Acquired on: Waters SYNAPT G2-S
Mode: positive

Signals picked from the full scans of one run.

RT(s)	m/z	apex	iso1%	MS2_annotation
823	282.277	6.2e2	-
823	983.670	5.6e2	-
823	137.987	5.6e2	-
825	110.071	3.4e3	-
825	579.524	2.2e3	-
825	165.113	1.8e3	-
825	666.634	1.2e3	39
825	204.124	1.1e3	-
825	111.079	1.0e3	-
825	946.719	9.0e2	-
825	367.334	8.6e2	-
825	152.102	6.5e2	-
825	218.141	6.0e2	-
825	911.625	5.8e2	-
825	968.695	5.7e2	-
825	696.644	5.2e2	-
825	627.531	5.2e2	-
825	650.642	4.9e2	-
827	369.349	3.8e3	-
827	136.087	2.8e3	-
827	383.329	2.6e3	36
827	149.082	2.5e3	-
827	138.102	2.5e3	-
827	163.097	2.4e3	-
827	178.108	2.1e3	-
827	137.082	1.8e3	-
827	338.339	1.5e3	-
827	179.128	1.4e3	-
827	152.118	1.3e3	-
827	123.091	1.2e3	-
827	911.639	1.1e3	-
827	717.502	1.1e3	-
827	97.076	1.0e3	-
827	164.118	1.0e3	-
827	958.666	8.5e2	-
827	196.155	8.4e2	-
827	589.478	8.0e2	-
827	231.134	7.3e2	-
827	128.118	7.3e2	-
827	758.527	6.4e2	-
827	218.139	6.4e2	-
827	766.646	6.3e2	-
827	742.558	4.8e2	-
829	124.087	3.1e3	-
829	939.675	1.6e3	-
829	190.108	1.5e3	-
829	109.076	1.5e3	-
829	176.093	1.1e3	-
829	148.086	1.1e3	-
829	161.082	1.0e3	-
829	217.118	1.0e3	-
829	771.550	9.7e2	-
829	219.135	9.1e2	-
829	164.093	5.9e2	-
829	809.574	5.9e2	-
829	954.720	5.6e2	-
829	684.572	4.9e2	-
832	633.633	1.1e4	-
832	752.585	1.6e3	39
832	175.097	1.3e3	-
832	549.484	1.3e3	-
832	745.548	8.5e2	-
832	958.681	8.4e2	-
832	193.144	8.0e2	-
832	766.613	7.4e2	61
832	193.107	6.5e2	-
832	154.133	6.0e2	-
832	465.355	5.4e2	-
832	955.681	5.4e2	-
832	915.680	5.3e2	-
834	313.272	2.2e3	-
834	339.287	1.9e3	-
834	685.199	1.1e3	-
834	967.681	7.8e2	-
834	580.531	7.3e2	-
834	758.543	7.3e2	-
834	491.370	7.0e2	-
834	811.592	6.9e2	-
834	607.561	6.8e2	-
834	575.098	6.0e2	-
834	755.575	5.7e2	-
834	843.619	5.7e2	-
834	743.574	5.5e2	-
834	747.516	5.1e2	-
836	575.499	2.8e3	49
836	610.179	1.3e3	-
836	614.620	1.3e3	49
836	963.675	7.0e2	-
836	801.560	6.9e2	-
836	767.572	6.4e2	-
836	769.590	6.2e2	-
836	793.629	6.2e2	-
836	133.063	6.1e2	-
836	821.661	5.7e2	-
838	632.630	2.3e4	-	Cer 42:1;O2, C42H83NO3 [M+H-H2O]+
838	577.515	2.0e4	37
838	645.541	1.1e3	-
838	785.559	1.1e3	-
838	264.267	1.1e3	-
838	216.123	7.7e2	-
838	297.216	7.3e2	-
838	817.603	7.3e2	-
838	505.385	6.2e2	-
838	929.637	6.2e2	94
838	972.724	5.7e2	-
838	911.725	5.7e2	-
838	973.677	5.4e2	-
838	909.615	5.1e2	-
841	551.500	4.4e3	44
841	717.510	1.9e3	-
841	467.370	1.3e3	-
841	701.541	1.0e3	37
841	789.555	9.7e2	-
841	741.552	8.8e2	-
841	787.585	8.7e2	-
841	718.526	8.7e2	-
841	736.605	8.4e2	-
841	775.576	8.1e2	-
841	724.604	7.4e2	-
841	746.537	6.4e2	-
841	885.622	6.2e2	-
841	935.720	5.9e2	-
844	939.660	2.5e3	-
844	941.692	1.8e3	-
844	799.593	1.2e3	-
844	829.551	1.0e3	-
844	820.659	1.0e3	-
844	940.681	9.4e2	-
844	951.712	8.6e2	-
844	829.613	8.2e2	-
844	719.549	7.3e2	-
844	929.699	6.5e2	-
844	744.520	5.8e2	-
844	235.166	5.6e2	-
846	841.589	3.1e3	-
846	603.530	2.6e3	-
846	757.533	1.7e3	-
846	690.596	1.1e3	-
846	747.553	1.1e3	-
846	926.712	7.9e2	-
846	869.631	7.5e2	-
846	871.615	7.5e2	-
846	722.552	7.2e2	-
846	847.595	7.2e2	-
846	686.197	7.1e2	-
846	926.683	6.5e2	-
846	853.591	6.3e2	-
846	991.685	5.2e2	-
846	731.571	5.2e2	-
846	887.636	5.1e2	-
848	719.531	2.5e3	57
848	965.684	1.1e3	-
848	969.702	1.1e3	-
848	735.526	9.7e2	-
848	493.385	9.3e2	-
848	859.603	7.0e2	-
848	966.705	6.9e2	-
848	646.543	6.5e2	-
848	760.552	6.0e2	-
848	698.587	6.0e2	-
848	742.549	5.0e2	-
848	770.536	5.0e2	-
848	689.529	4.8e2	-
850	814.565	1.4e3	83
850	771.542	1.3e3	-
850	983.690	1.2e3	-
850	787.578	1.2e3	-
850	783.549	1.1e3	61
850	947.693	1.1e3	-
850	959.693	1.0e3	-
850	895.648	8.3e2	-
850	927.624	7.6e2	-
850	907.692	7.1e2	-
850	882.685	7.0e2	-
850	761.555	6.7e2	-
850	968.684	6.7e2	-
850	903.716	6.4e2	-
850	952.723	6.2e2	-
850	935.634	5.8e2	-
850	611.180	5.7e2	-
850	795.603	5.2e2	-
852	688.596	7.4e3	48
852	941.678	2.5e3	68
852	579.525	2.2e3	-
852	937.650	1.8e3	-
852	923.679	1.7e3	-
852	745.533	1.7e3	-
852	946.709	1.5e3	-
852	842.594	1.2e3	-
852	797.588	1.2e3	-
852	761.566	1.2e3	-
852	338.340	1.1e3	-
852	843.600	1.1e3	-
852	816.577	9.7e2	68
852	829.600	9.3e2	-
852	738.619	9.0e2	-
852	659.498	8.9e2	-
852	915.657	8.8e2	-
852	607.466	8.8e2	-
852	1003.658	8.4e2	-
